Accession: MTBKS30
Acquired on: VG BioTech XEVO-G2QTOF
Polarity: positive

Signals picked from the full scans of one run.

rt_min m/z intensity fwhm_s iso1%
12.35 143.125 3.8e2 1 -
12.36 289.139 4.9e2 2 -
12.36 236.142 3.5e2 1 -
12.36 254.155 4.1e2 1 -
12.37 189.959 2.9e2 0 -
12.37 335.198 5.4e2 2 36
12.37 353.208 3.1e2 3 -
12.37 289.132 4.6e2 1 -
12.37 254.161 3.1e2 1 -
12.38 144.977 3.8e2 1 -
12.38 349.178 6.3e2 7 -
12.38 236.956 4.0e2 1 -
12.38 184.132 3.0e2 1 -
12.39 240.160 3.4e2 1 -
12.39 112.087 3.7e2 2 -
12.39 367.185 4.8e2 3 -
12.39 171.148 5.6e2 4 -
12.39 202.185 3.2e2 1 -
12.40 335.193 4.2e2 2 -
12.40 351.189 3.9e2 2 -
12.40 245.117 7.1e2 2 -
12.40 236.963 5.9e2 3 -
12.40 207.160 3.0e2 1 -
12.40 171.142 3.2e2 1 -
12.41 289.143 4.9e2 3 -
12.41 367.193 3.5e2 2 -
12.41 338.341 2.9e2 5 -
12.41 202.180 5.3e2 2 -
12.41 335.198 4.6e2 1 -
12.41 254.153 4.1e2 1 -
12.41 559.093 4.6e2 1 -
12.42 171.147 7.3e2 1 -
12.42 366.369 6.5e2 2 -
12.42 240.157 3.9e2 1 -
12.42 136.026 3.2e2 1 -
12.42 184.134 3.2e2 2 -
12.42 363.157 3.5e2 1 -
12.42 351.192 5.5e2 2 -
12.42 234.963 6.1e2 4 -
12.43 102.090 3.4e2 1 -
12.43 565.145 3.3e2 1 -
12.43 349.184 4.2e2 1 -
12.43 353.205 3.3e2 1 -
12.44 569.356 3.6e2 2 -
12.44 569.366 6.0e2 2 35
12.44 254.154 4.5e2 1 -
12.45 559.092 7.0e2 1 47
12.45 536.161 7.4e2 3 -
12.45 537.164 4.7e2 3 -
12.45 353.208 3.3e2 1 -
12.45 351.186 3.3e2 1 -
12.45 170.095 3.2e2 3 -
12.46 353.202 3.2e2 2 -
12.46 234.961 4.3e2 3 -
12.46 538.162 3.1e2 2 -
12.48 187.126 3.0e2 3 -
12.49 202.180 4.1e2 4 -
12.49 111.019 3.0e2 2 -
12.49 171.149 5.3e2 6 -
12.49 235.180 3.0e2 2 -
12.49 236.964 5.6e2 4 -
12.49 558.100 6.2e2 1 -
12.49 536.170 3.9e2 1 -
12.49 381.170 3.7e2 1 -
12.49 559.097 4.7e2 3 -
12.49 102.124 3.2e2 1 -
12.50 240.158 4.9e2 2 -
12.50 254.153 3.4e2 1 -
12.50 349.176 5.2e2 1 -
12.50 245.113 7.0e2 4 -
12.50 340.361 5.0e2 1 -
12.50 254.158 2.9e2 1 -
12.51 536.155 3.3e2 0 -
12.51 559.088 4.6e2 2 -
12.51 354.411 3.0e2 1 -
12.51 536.164 4.0e2 1 -
12.51 367.184 3.5e2 2 -
12.51 365.163 3.0e2 2 -
12.52 104.106 5.7e2 7 -
12.52 289.141 4.9e2 1 -
12.52 557.098 7.2e2 2 -
12.52 367.190 4.8e2 1 -
12.52 351.195 3.4e2 1 38
12.53 558.091 4.6e2 1 -
12.53 351.202 3.6e2 2 -
12.53 171.150 6.3e2 2 -
12.53 335.195 5.0e2 1 -
12.53 254.155 3.6e2 1 -
12.53 236.963 5.1e2 2 -
12.54 354.415 3.6e2 1 -
12.54 202.180 5.3e2 1 -
12.55 236.956 3.0e2 1 -
12.55 536.158 3.1e2 1 -
12.55 559.097 4.2e2 2 -
12.55 187.126 3.1e2 1 -
12.55 254.152 4.5e2 1 -
12.55 367.184 4.3e2 1 28
12.55 349.185 3.1e2 1 -
12.56 289.140 5.0e2 2 -
12.56 335.201 4.6e2 0 -
12.56 234.966 4.5e2 2 -
12.56 536.171 3.5e2 1 -
12.56 335.195 4.2e2 1 -
12.56 236.966 4.0e2 1 -
12.56 207.159 2.9e2 1 -
12.56 234.962 5.2e2 1 9
12.56 245.115 6.4e2 2 -
12.56 557.090 4.1e2 1 -
12.57 240.161 3.3e2 2 -
12.58 236.963 6.0e2 3 -
12.58 245.111 5.0e2 2 -
12.58 236.143 5.4e2 5 -
12.58 289.143 5.0e2 1 -
12.58 565.149 2.9e2 1 -
12.59 254.152 5.7e2 1 -
12.59 143.124 2.9e2 3 -
12.59 202.180 7.8e2 4 -
12.59 182.190 3.1e2 1 -
12.59 236.141 5.1e2 1 -
12.59 351.192 4.0e2 4 -
12.60 235.180 2.9e2 1 -
12.60 245.114 5.4e2 1 -
12.60 335.197 4.8e2 2 -
12.60 240.159 4.7e2 3 -
12.60 184.135 4.1e2 1 -
12.61 171.148 6.2e2 5 -
12.61 367.189 3.4e2 1 -
12.61 349.185 3.3e2 1 -
12.61 236.963 5.1e2 1 -
12.61 381.167 3.4e2 1 -
12.62 349.178 5.0e2 7 -
12.62 254.153 5.4e2 3 -
12.62 112.087 7.4e2 6 -
12.62 245.114 6.8e2 3 -
12.63 234.963 5.3e2 3 -
12.63 353.208 2.8e2 1 -
12.63 240.162 4.4e2 1 -
12.64 182.190 3.5e2 1 -
12.64 112.085 4.8e2 1 -
12.64 143.125 2.9e2 1 -
12.64 236.960 6.5e2 1 -
12.65 289.144 4.7e2 1 -
12.65 184.132 4.7e2 5 -
12.66 234.965 6.7e2 2 -
12.66 289.140 5.1e2 1 -
12.66 351.193 3.9e2 5 -
12.66 363.152 3.3e2 1 -
12.66 236.144 4.8e2 3 -
12.67 187.126 3.3e2 1 -
12.67 202.181 4.8e2 4 -
12.67 245.116 6.4e2 2 -
12.67 335.198 4.8e2 2 -
12.67 240.161 3.5e2 2 -
12.68 367.190 3.5e2 1 -
12.68 353.207 2.9e2 1 -
12.68 234.961 5.8e2 0 -
12.69 349.177 5.0e2 1 -
12.69 245.112 4.8e2 1 -
12.69 254.153 3.9e2 2 -
12.69 335.203 3.1e2 1 -
12.69 363.156 2.9e2 1 -
12.69 367.183 4.0e2 2 -
12.69 224.165 7.5e2 1 -
12.69 289.139 6.3e2 2 -
12.69 365.171 3.9e2 4 -
12.70 130.160 3.4e2 1 -
12.70 184.133 3.2e2 2 -
12.70 236.961 4.8e2 2 -
12.70 234.967 5.0e2 2 -
12.71 367.189 3.6e2 1 -
12.71 289.145 3.9e2 3 -
12.71 184.136 3.0e2 1 -
12.71 245.115 6.4e2 2 -
12.71 335.203 4.9e2 1 -
12.72 351.191 4.4e2 1 -
12.72 153.141 3.1e2 1 -
12.72 353.205 3.1e2 2 -
12.72 224.164 7.2e2 3 -
12.72 171.149 6.7e2 2 -
12.73 233.080 2.9e2 2 -
12.73 367.183 3.4e2 1 -
12.74 289.142 6.7e2 1 -
12.74 367.188 4.4e2 1 -
12.74 349.172 4.3e2 1 -
12.74 365.167 3.8e2 1 -
12.75 236.962 5.9e2 2 -
12.75 245.117 6.0e2 2 -
12.75 234.963 6.2e2 3 -
12.75 351.188 4.7e2 2 -
12.75 112.087 4.3e2 2 -
12.75 171.147 5.6e2 2 19
12.76 349.181 4.7e2 2 -
12.76 289.146 3.9e2 1 -
12.76 335.200 4.9e2 2 -
12.77 565.147 3.3e2 1 -
12.77 455.124 5.0e2 1 -
12.77 265.154 4.8e2 1 -
12.77 158.117 4.7e2 1 -
12.77 182.023 7.8e2 0 -
12.77 438.049 7.8e2 1 -
12.77 411.104 7.4e2 1 -
12.77 433.138 6.1e2 1 -
12.77 382.929 6.0e2 1 -
12.77 391.040 5.5e2 1 -
12.77 132.140 5.0e2 1 -
12.77 91.005 4.7e2 0 -
12.77 351.071 4.7e2 0 -
12.77 472.243 4.1e2 1 -
12.77 336.920 4.0e2 1 -
12.77 180.008 3.7e2 1 -
12.77 392.052 3.7e2 1 -
12.77 147.952 3.6e2 1 -
12.77 92.005 3.6e2 0 -
12.78 249.045 7.0e2 1 -
12.78 249.126 6.5e2 1 -
12.78 200.129 6.1e2 1 -
12.78 355.931 5.6e2 1 -
12.78 409.175 5.4e2 1 -
12.78 98.961 5.4e2 0 -
12.78 221.992 5.2e2 0 -
12.78 307.083 4.4e2 1 -
12.78 118.089 3.8e2 1 -
12.78 132.035 3.8e2 2 -
12.78 136.062 3.7e2 2 -
12.78 393.066 3.6e2 1 -
12.78 314.908 3.3e2 0 -
12.78 335.105 3.2e2 1 -
12.78 294.195 3.0e2 1 -
12.78 335.077 7.6e2 1 -
12.78 393.060 6.3e2 1 -
12.78 116.071 6.1e2 1 -
12.78 158.080 5.9e2 1 -
12.78 341.902 5.8e2 1 -
12.78 85.028 5.8e2 1 -
12.78 179.995 5.5e2 1 -
12.78 249.121 5.1e2 1 -
12.78 353.079 4.5e2 1 -
12.78 132.136 4.4e2 1 -
12.78 97.028 3.5e2 2 -
12.78 154.964 3.5e2 1 -
12.78 571.214 3.0e2 1 -
12.78 353.084 5.5e2 1 -
12.78 411.090 3.7e2 1 -
12.78 371.080 3.2e2 1 -
12.78 453.210 3.2e2 1 -
12.78 203.565 7.3e2 1 36
12.78 449.110 6.0e2 2 -
12.78 290.056 5.6e2 1 -
12.78 236.993 6.2e2 1 -
12.78 145.047 5.1e2 1 -
12.78 221.995 4.6e2 1 -
12.78 211.532 3.3e2 1 -
12.79 221.536 5.9e2 1 -
12.79 236.990 5.4e2 1 -
12.79 218.976 4.6e2 1 -
12.79 191.020 4.5e2 1 -
12.79 157.971 4.4e2 1 -
12.79 401.041 4.4e2 1 -
12.79 177.094 3.1e2 1 -
12.79 221.538 5.8e2 1 -
12.79 201.022 5.6e2 1 -
12.79 278.019 5.2e2 1 -
12.79 648.205 3.7e2 1 -
12.79 182.021 3.7e2 1 -
12.79 176.972 3.5e2 1 -
12.79 161.023 2.9e2 1 -
12.79 295.890 4.6e2 1 -
12.79 332.909 4.1e2 1 -
12.79 345.921 3.8e2 1 -
12.79 245.008 3.4e2 1 -
12.79 309.011 3.2e2 1 -
12.79 278.997 3.1e2 1 -
12.79 210.999 3.1e2 1 -
12.79 170.015 3.0e2 1 -
12.79 180.537 3.0e2 1 -
12.79 330.895 2.9e2 1 -
12.79 157.975 4.0e2 2 -
12.79 154.965 7.8e2 2 -
12.79 153.959 5.4e2 3 -
12.79 94.545 4.2e2 1 -
12.79 331.042 3.6e2 1 -
12.79 265.889 3.1e2 1 -
12.79 233.968 2.9e2 1 -
12.80 231.976 6.3e2 1 -
12.80 154.988 4.2e2 1 -
12.80 293.883 6.3e2 1 -
12.80 180.005 4.9e2 2 -
12.80 289.890 4.4e2 1 -
12.80 289.981 3.5e2 2 -
12.80 125.985 7.8e2 1 -
12.80 144.988 6.8e2 2 -
12.80 99.969 6.7e2 1 -
12.80 125.971 6.2e2 2 -
12.80 98.961 5.0e2 2 -
12.80 284.913 4.7e2 1 -
12.80 138.980 4.2e2 3 -
12.80 92.004 3.7e2 2 -
12.80 92.502 5.6e2 1 -
12.80 203.972 5.5e2 1 -
12.80 182.023 4.6e2 1 -
12.80 113.518 3.8e2 1 -
12.80 89.008 3.6e2 2 -
12.80 91.007 7.1e2 2 -
12.80 186.959 3.8e2 1 -
12.80 100.509 3.4e2 2 -
12.81 102.034 6.9e2 2 -
12.81 354.936 4.3e2 1 -
12.81 147.951 3.2e2 1 -
12.81 176.953 5.6e2 2 -
12.81 117.959 4.3e2 2 -
12.81 81.520 3.0e2 1 -
12.81 160.984 3.8e2 1 -
12.81 190.980 3.6e2 1 -
12.81 110.521 3.5e2 2 -
12.81 147.929 2.9e2 1 -
12.81 256.916 7.3e2 1 30
12.81 224.994 4.7e2 1 -
12.81 199.985 2.9e2 1 -
12.81 117.963 2.9e2 1 -
12.81 188.959 2.9e2 1 -
12.82 179.998 4.2e2 1 -
12.82 258.910 3.3e2 2 -
12.82 126.973 4.4e2 1 -
12.83 142.986 4.1e2 1 -
12.83 313.903 3.6e2 2 -
12.83 180.007 3.1e2 1 -
12.83 181.985 2.9e2 1 -
12.84 160.981 3.4e2 1 -
12.84 256.916 4.2e2 1 -
12.85 153.961 3.0e2 1 -
12.85 158.002 4.7e2 1 -
12.85 125.964 3.5e2 3 -
12.85 185.990 2.9e2 1 -
12.86 140.953 3.8e2 1 -
12.86 188.980 3.0e2 1 -
12.86 141.961 5.1e2 1 -
12.86 127.972 3.6e2 0 -
12.87 256.913 4.5e2 1 -
12.87 224.989 3.2e2 1 -
12.87 108.960 3.2e2 2 -
12.87 183.964 3.2e2 1 -
12.87 166.982 3.3e2 0 -
12.87 137.964 5.7e2 1 -
12.87 113.962 4.0e2 1 -
12.87 130.007 3.3e2 1 -
12.88 130.963 3.0e2 1 -
12.88 90.502 3.1e2 1 -
12.88 110.520 4.7e2 2 -
12.88 144.981 4.2e2 2 -
12.88 143.960 2.9e2 1 -
12.88 140.952 4.2e2 1 -
12.89 183.964 3.0e2 1 -
12.89 90.508 5.2e2 1 -
12.89 91.502 3.3e2 1 -
12.89 254.921 2.9e2 1 -
12.89 176.952 6.8e2 1 15
12.89 178.991 4.9e2 2 -
12.90 186.976 3.0e2 1 -
12.90 258.911 4.1e2 2 -
12.90 144.985 3.6e2 1 -
12.91 354.836 6.3e2 1 -
12.92 258.888 5.1e2 1 -
12.92 284.910 6.1e2 1 -
12.92 413.741 3.0e2 1 -
12.92 253.908 3.4e2 2 -
12.92 160.983 4.3e2 3 24
12.92 286.903 3.0e2 2 -
12.93 283.911 4.1e2 2 -
12.93 242.887 4.1e2 1 -
12.93 166.989 3.2e2 1 -
12.93 341.810 4.7e2 1 -
12.93 213.889 3.9e2 2 -
12.94 171.995 3.9e2 2 -
12.94 256.915 6.6e2 1 -
12.94 149.989 5.7e2 3 -
12.94 156.991 3.8e2 3 -
12.94 242.883 3.4e2 2 -
12.95 258.890 3.2e2 1 -
12.95 249.917 3.0e2 1 -
12.95 274.865 3.2e2 1 -
12.95 186.958 7.4e2 1 -
12.95 144.982 5.2e2 3 -
12.95 153.012 3.3e2 1 -
12.96 169.964 3.6e2 1 -
12.96 202.949 3.6e2 1 -
12.96 186.985 3.6e2 3 -
12.96 137.989 3.1e2 1 -
12.96 239.891 3.0e2 1 -
12.96 158.003 4.9e2 2 -
12.96 274.856 3.0e2 3 -
12.97 141.984 2.9e2 5 -
12.98 109.023 3.9e2 4 -
13.00 137.986 3.4e2 3 -
13.00 183.990 3.1e2 3 -
13.00 115.964 3.0e2 2 -
13.00 186.981 4.6e2 7 -
13.00 242.890 3.2e2 3 -
13.01 181.985 2.9e2 2 -
13.01 140.951 3.5e2 2 -
13.01 181.978 2.9e2 3 -
